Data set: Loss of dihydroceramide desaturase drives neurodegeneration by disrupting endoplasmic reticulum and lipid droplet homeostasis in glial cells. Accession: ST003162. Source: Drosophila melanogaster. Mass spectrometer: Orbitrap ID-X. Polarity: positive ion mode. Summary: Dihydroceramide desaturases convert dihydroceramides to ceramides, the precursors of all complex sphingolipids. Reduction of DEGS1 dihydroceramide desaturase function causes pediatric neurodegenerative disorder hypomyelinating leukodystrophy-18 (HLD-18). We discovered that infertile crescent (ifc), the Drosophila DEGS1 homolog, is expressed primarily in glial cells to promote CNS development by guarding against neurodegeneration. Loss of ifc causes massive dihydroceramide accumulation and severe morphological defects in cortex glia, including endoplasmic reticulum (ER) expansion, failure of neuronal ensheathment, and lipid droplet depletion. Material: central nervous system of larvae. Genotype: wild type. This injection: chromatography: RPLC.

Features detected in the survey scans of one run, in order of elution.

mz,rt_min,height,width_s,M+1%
735.997,16.07,9.9e4,6,-
762.492,16.07,9.9e4,6,-
746.629,16.07,8.0e4,5,65
668.619,16.07,7.4e4,14,46
1184.743,16.07,7.1e4,6,73
692.573,16.07,6.2e4,4,-
1195.734,16.07,5.9e4,5,82
1107.252,16.07,4.6e4,7,-
1115.736,16.07,4.2e4,5,-
893.545,16.07,4.1e4,2,-
1317.975,16.07,4.1e4,4,92
600.499,16.07,4.4e4,4,40
930.435,16.09,5.7e4,17,63
1195.233,16.09,5.5e4,9,-
668.494,16.09,5.4e4,5,-
1497.981,16.09,5.3e4,5,93
914.468,16.09,2.7e5,15,-
845.464,16.09,1.6e5,4,42
828.473,16.09,1.0e5,13,-
1172.801,16.09,8.5e4,9,86
817.465,16.09,7.6e4,15,-
776.460,16.09,7.1e4,5,35
890.444,16.09,5.8e4,5,-
823.460,16.09,5.8e4,13,-
916.474,16.09,4.6e4,9,-
936.450,16.10,1.4e5,6,47
958.431,16.10,1.0e5,4,40
823.482,16.10,8.5e4,5,-
675.544,16.10,7.2e4,8,40
839.447,16.10,5.5e4,6,58
818.445,16.10,4.0e4,5,-
656.582,16.10,4.1e4,11,-
980.413,16.12,5.2e4,4,48
418.881,16.12,4.1e4,5,-
646.544,16.14,2.9e5,5,40
731.543,16.14,1.2e5,7,-
617.492,16.14,1.0e5,5,-
581.421,16.14,9.2e4,4,31
1481.037,16.14,6.3e4,5,51
502.316,16.14,5.9e4,41,-
754.619,16.14,3.1e5,4,44
603.477,16.14,9.4e4,6,41
632.528,16.14,8.8e4,6,44
796.666,16.15,8.2e4,5,60
660.559,16.16,1.6e5,5,49
618.495,16.16,4.1e4,6,-
1480.034,16.16,6.1e4,5,-
487.418,16.16,5.6e4,5,-
1458.052,16.17,1.3e5,7,92
828.622,16.18,9.4e4,4,-
447.396,16.18,8.8e4,44,-
781.496,16.18,8.4e4,6,-
815.627,16.18,8.3e4,5,70
802.607,16.18,4.4e4,6,37
918.502,16.19,2.0e5,8,-
742.577,16.19,1.9e5,6,-
1487.076,16.19,1.3e5,5,27
594.500,16.19,8.4e4,6,-
742.588,16.19,8.3e4,6,-
831.649,16.19,7.9e4,5,25
767.530,16.19,6.9e4,7,-
1146.777,16.19,4.6e4,5,-
1235.260,16.20,6.4e4,4,-
780.493,16.21,1.9e5,6,-
597.449,16.21,1.7e5,8,44
826.490,16.21,1.6e5,7,50
648.556,16.21,8.2e4,6,52
743.572,16.21,7.6e4,4,-
800.590,16.21,6.9e4,5,43
802.476,16.21,6.4e4,8,-
718.574,16.22,1.6e5,5,42
619.504,16.22,1.3e5,6,47
919.505,16.22,8.8e4,7,33
633.520,16.22,8.8e4,7,48
854.489,16.22,8.7e4,8,-
676.587,16.22,7.4e4,5,58
788.599,16.22,6.7e4,6,16
978.431,16.22,6.6e4,9,53
1132.777,16.22,6.1e4,4,-
762.013,16.22,5.2e4,3,-
743.501,16.22,4.9e4,5,-
1000.414,16.22,4.2e4,10,-
849.497,16.23,8.0e4,8,57
940.483,16.23,2.4e5,9,55
848.472,16.23,1.3e5,7,38
843.480,16.23,6.4e4,9,-
984.447,16.24,1.0e5,10,46
962.465,16.25,1.4e5,10,57
865.462,16.25,6.5e4,9,-
1006.429,16.25,4.6e4,6,-
803.479,16.25,4.2e4,7,-
492.454,16.25,2.6e5,50,-
871.479,16.25,1.4e5,10,42
956.451,16.25,6.0e4,10,-
930.723,16.26,8.0e4,6,69
512.504,16.28,5.9e4,9,38
794.554,16.28,4.9e4,5,55
814.559,16.30,9.3e4,6,-
549.520,16.30,9.2e4,32,-
780.635,16.32,2.4e5,5,52
731.507,16.32,1.3e5,5,-
669.533,16.32,8.5e4,6,39
816.485,16.32,4.5e4,4,40
885.489,16.32,4.1e4,5,55
726.543,16.32,1.1e5,6,57
815.562,16.33,5.0e4,6,-
822.682,16.34,6.9e4,5,-
520.485,16.34,5.7e4,30,-
732.511,16.34,4.9e4,6,34
255.945,16.34,4.5e4,13,-
726.504,16.36,1.2e5,6,45
220.935,16.37,1.5e5,12,-
418.881,16.37,6.9e4,9,-
440.863,16.37,5.3e4,9,-
396.899,16.37,4.4e4,10,-
242.917,16.38,1.2e5,10,-
748.486,16.38,5.0e4,5,48
327.895,16.38,4.9e4,8,-
264.899,16.38,4.4e4,9,-
849.585,16.38,4.2e4,6,-
548.517,16.39,2.5e5,33,-
493.457,16.39,8.4e4,44,-
742.576,16.43,8.6e4,2,-
963.469,16.43,6.5e4,9,-
756.552,16.44,1.5e5,9,50
1006.429,16.44,5.4e4,10,-
781.496,16.44,4.6e4,7,-
848.472,16.45,9.9e4,7,39
778.606,16.45,4.7e4,4,70
844.662,16.46,2.0e5,5,25
540.535,16.46,1.2e5,28,-
826.490,16.46,1.2e5,6,44
780.492,16.46,1.1e5,7,-
941.487,16.46,1.0e5,8,-
849.497,16.46,9.6e4,8,40
843.480,16.46,6.1e4,8,47
956.452,16.46,5.9e4,9,47
978.431,16.46,5.7e4,9,48
792.622,16.46,4.7e4,4,-
585.449,16.46,4.5e4,9,-
918.502,16.47,1.5e5,7,51
830.646,16.47,1.7e5,6,32
787.596,16.47,1.3e5,7,51
580.494,16.47,6.7e4,8,-
865.463,16.47,5.6e4,8,50
815.627,16.47,5.3e4,5,54
843.658,16.48,3.0e5,6,-
940.483,16.48,2.3e5,8,-
962.465,16.48,1.5e5,9,-
984.447,16.48,1.0e5,9,47
854.489,16.48,8.7e4,8,46
802.476,16.48,6.8e4,8,-
656.582,16.48,6.0e4,4,37
871.479,16.49,1.7e5,9,43
744.589,16.49,7.1e4,8,60
754.646,16.49,5.4e4,5,-
541.538,16.50,6.0e4,21,-
687.517,16.51,1.9e5,6,55
790.248,16.51,1.8e5,5,60
766.655,16.51,1.6e5,5,51
818.279,16.51,5.1e4,5,74
550.483,16.51,4.4e4,5,-
753.643,16.52,1.8e5,5,-
688.587,16.52,1.5e5,5,41
886.697,16.52,1.4e5,5,56
738.624,16.52,7.6e4,5,49
685.571,16.52,5.7e4,5,-
645.520,16.52,5.7e4,5,-
702.603,16.52,4.3e4,5,44
752.520,16.52,6.0e4,6,57
623.465,16.53,1.3e5,5,47
659.536,16.53,6.1e4,5,41
556.530,16.54,5.5e4,5,-
865.579,16.54,5.9e4,7,-
768.553,16.54,4.1e4,4,59
887.561,16.56,6.8e4,5,55
882.606,16.56,2.1e5,6,53
910.637,16.56,4.8e4,5,-
605.550,16.57,6.3e4,5,43
848.515,16.58,5.2e4,35,-
866.584,16.58,4.6e4,6,-
980.512,16.59,2.1e5,10,-
1002.494,16.59,9.9e4,10,-
861.527,16.59,9.1e4,6,-
841.529,16.59,8.9e4,8,-
765.635,16.60,1.8e5,7,-
611.464,16.60,1.2e5,7,-
1261.830,16.60,7.0e4,3,-
1205.346,16.60,6.3e4,5,-
937.551,16.60,5.7e4,6,-
764.542,16.60,4.9e4,5,-
889.522,16.60,4.4e4,8,-
833.674,16.60,4.1e4,5,78
761.620,16.61,1.8e5,6,-
820.644,16.61,1.2e5,6,22
761.640,16.61,6.5e4,6,-
880.540,16.61,5.3e4,6,-
929.514,16.61,4.5e4,10,53
862.531,16.61,4.4e4,9,-
773.080,16.61,4.2e4,4,-
850.554,16.62,3.0e5,8,44
771.575,16.62,1.9e5,5,94
1162.355,16.62,1.5e5,4,89
890.620,16.62,1.2e5,6,44
779.558,16.62,9.0e4,5,114
912.524,16.62,8.1e4,8,61
665.583,16.62,7.7e4,14,-
1151.364,16.62,7.5e4,3,129
1205.846,16.62,7.4e4,4,-
918.542,16.62,7.3e4,8,54
936.548,16.62,7.0e4,6,-
634.541,16.62,6.1e4,7,-
871.051,16.62,6.1e4,5,-
925.503,16.62,5.8e4,9,-
960.536,16.62,5.4e4,8,-
822.047,16.62,5.3e4,5,125
814.555,16.62,5.1e4,2,-
902.520,16.62,5.0e4,7,-
1204.843,16.62,4.5e4,4,-
1269.312,16.62,4.4e4,1,91
1233.821,16.62,4.0e4,4,68
783.068,16.63,3.3e5,6,20
861.705,16.63,2.7e5,6,52
844.537,16.63,1.8e5,9,57
840.525,16.63,1.6e5,9,-
1220.831,16.63,1.3e5,3,57
1192.801,16.63,9.8e4,5,71
766.638,16.63,9.2e4,7,41
1371.040,16.63,8.2e4,4,93
627.438,16.63,7.7e4,5,-
883.518,16.63,6.4e4,6,67
813.552,16.63,6.1e4,5,93
1250.335,16.63,5.3e4,3,-
842.525,16.63,4.7e4,9,70
834.509,16.63,4.6e4,7,51
677.531,16.63,1.7e5,6,26
881.540,16.63,1.2e5,6,73
589.483,16.63,5.6e4,6,-
698.509,16.63,5.1e4,6,-
571.472,16.63,4.8e4,5,-
893.033,16.63,4.5e4,6,-
890.024,16.63,4.2e4,8,-
959.534,16.64,1.8e5,9,-
974.497,16.64,7.2e4,8,-
580.541,16.64,5.1e4,3,-
612.468,16.64,5.1e4,7,43
996.479,16.64,4.9e4,9,-
878.531,16.64,4.2e4,8,130
1003.497,16.64,4.0e4,11,-
952.522,16.64,5.2e4,11,-
882.542,16.64,4.7e4,8,-
981.516,16.65,1.2e5,9,-
399.770,16.65,6.6e4,7,55
952.301,16.66,2.6e5,5,89
951.280,16.66,2.3e5,6,47
558.486,16.66,1.2e5,5,34
965.296,16.66,9.5e4,6,80
954.277,16.66,6.0e4,5,44
500.483,16.66,5.8e4,5,-
623.608,16.66,4.9e4,6,43
713.533,16.66,1.6e5,6,53
778.655,16.69,1.9e5,5,50
953.278,16.69,1.1e5,5,-
792.671,16.69,7.0e4,6,60
576.499,16.72,2.3e5,5,-
548.467,16.72,1.3e5,6,-
553.423,16.72,5.0e4,5,-
795.574,16.73,4.2e4,6,83
694.496,16.74,5.3e4,6,44
988.505,16.75,6.1e4,7,53
856.504,16.75,4.6e4,6,50
549.471,16.75,4.5e4,6,-
577.502,16.75,7.7e4,6,-
1010.486,16.75,5.3e4,7,-
834.523,16.76,2.8e5,7,47
605.550,16.76,1.3e5,6,46
843.675,16.76,1.1e5,5,-
891.679,16.76,6.2e4,6,62
919.500,16.76,6.1e4,6,42
825.559,16.76,4.7e4,7,-
828.508,16.77,9.8e4,6,51
876.570,16.77,9.6e4,7,-
874.709,16.77,7.8e4,6,-
532.411,16.77,5.2e4,2,-
708.512,16.77,4.7e4,8,-
835.617,16.77,2.6e5,6,54
786.635,16.77,8.5e4,6,-
877.664,16.77,7.5e4,6,52
870.552,16.77,6.6e4,7,61
966.523,16.77,4.9e4,6,61
842.671,16.78,2.0e5,5,-
866.541,16.78,5.2e4,6,-
809.084,16.78,4.1e4,6,-
887.721,16.78,9.6e4,6,47
749.589,16.78,4.1e4,10,-
714.505,16.79,1.3e5,6,53
845.657,16.79,1.1e5,5,-
984.546,16.79,1.0e5,8,61
1006.528,16.79,7.1e4,7,-
893.560,16.80,1.8e5,7,49
873.705,16.80,1.1e5,6,-
824.556,16.80,8.3e4,6,-
787.638,16.80,4.7e4,2,-
748.585,16.80,7.6e4,10,-
1197.826,16.81,2.4e5,5,25
1279.914,16.81,1.1e5,5,45
1201.779,16.81,7.9e4,5,-
1226.861,16.81,5.9e4,5,-
877.573,16.81,5.2e4,7,-
1007.532,16.81,4.4e4,6,-
1307.895,16.82,4.9e4,6,-
1215.746,16.83,2.7e5,5,76
1264.895,16.83,2.7e5,5,82
1199.772,16.83,2.0e5,5,83
1278.910,16.83,1.2e5,5,-
1250.879,16.83,7.2e4,4,73
736.486,16.83,5.0e4,6,33
1480.114,16.83,4.1e4,4,-
1306.891,16.84,5.6e4,7,-
1475.151,16.84,4.3e4,4,87
253.239,16.85,4.5e4,13,-
700.234,16.85,1.4e5,5,58
671.548,16.85,6.9e4,6,-
790.679,16.86,1.2e5,6,43
548.540,16.87,2.7e5,6,43
673.543,16.87,1.7e5,5,52
1378.109,16.87,1.4e5,4,88
818.500,16.87,1.2e5,5,37
773.512,16.87,1.2e5,5,42
909.487,16.87,6.8e4,5,-
728.265,16.87,5.6e4,3,-
749.497,16.87,4.4e4,5,-
687.559,16.87,1.7e5,5,37
887.505,16.87,1.4e5,5,48
776.664,16.87,1.2e5,6,48
586.438,16.87,7.7e4,5,47
631.496,16.87,7.4e4,6,37
695.601,16.87,7.0e4,5,-
1400.092,16.87,6.9e4,4,83
795.493,16.87,6.6e4,5,50
727.515,16.87,6.5e4,5,51
865.524,16.87,6.5e4,6,-
931.468,16.87,5.6e4,5,-
812.484,16.87,5.5e4,5,46
801.510,16.87,5.4e4,5,-
1422.076,16.87,4.1e4,7,105
644.494,16.88,1.6e5,7,31
724.525,16.88,6.8e4,5,55
816.574,16.89,6.4e4,10,-
694.598,16.89,1.5e5,5,-
637.480,16.90,1.4e5,5,44
665.546,16.90,1.1e5,7,-
660.556,16.91,1.2e5,5,42
679.562,16.91,7.1e4,6,-
939.469,16.91,4.2e4,4,-
1451.051,16.91,4.1e4,2,141
1429.070,16.91,1.2e5,3,80
847.479,16.91,8.9e4,3,-
917.487,16.91,8.8e4,4,29
825.497,16.91,7.2e4,3,-
653.454,16.91,6.5e4,6,65
659.465,16.91,5.7e4,7,67
960.447,16.91,4.7e4,3,-
1407.088,16.92,3.2e5,4,111
659.536,16.92,6.7e4,3,-
1444.561,16.92,5.4e4,2,-
804.623,16.93,8.9e4,8,-
778.476,16.93,5.8e4,10,-
656.582,16.93,5.7e4,5,42
617.467,16.93,4.4e4,4,-
844.653,16.94,2.9e5,6,58
812.616,16.94,1.3e5,5,-
790.612,16.94,1.0e5,4,-
824.556,16.94,8.6e4,6,57
830.489,16.94,7.4e4,11,-
1482.038,16.94,7.0e4,9,-
1470.544,16.94,6.7e4,7,-
1444.060,16.94,6.6e4,3,-
834.678,16.94,6.1e4,3,-
792.461,16.94,5.1e4,3,-
531.351,16.94,4.5e4,15,-
802.490,16.94,3.2e5,9,-
210.134,16.94,1.3e5,36,-
770.606,16.95,2.2e5,6,49
791.627,16.96,2.1e5,6,64
786.643,16.96,1.1e5,8,-
786.635,16.96,1.0e5,6,-
652.484,16.96,8.1e4,5,66
833.673,16.96,8.0e4,6,-
308.295,16.96,4.5e4,7,-
719.571,16.96,2.4e5,5,-
1478.113,16.96,1.1e5,5,123
813.620,16.96,7.9e4,6,-
734.570,16.96,6.1e4,5,-
777.612,16.96,5.6e4,5,-
1458.549,16.97,2.5e5,6,68
762.575,16.97,2.4e5,6,48
784.585,16.97,2.3e5,8,77
1096.276,16.97,2.1e5,6,81
732.553,16.97,1.8e5,7,56
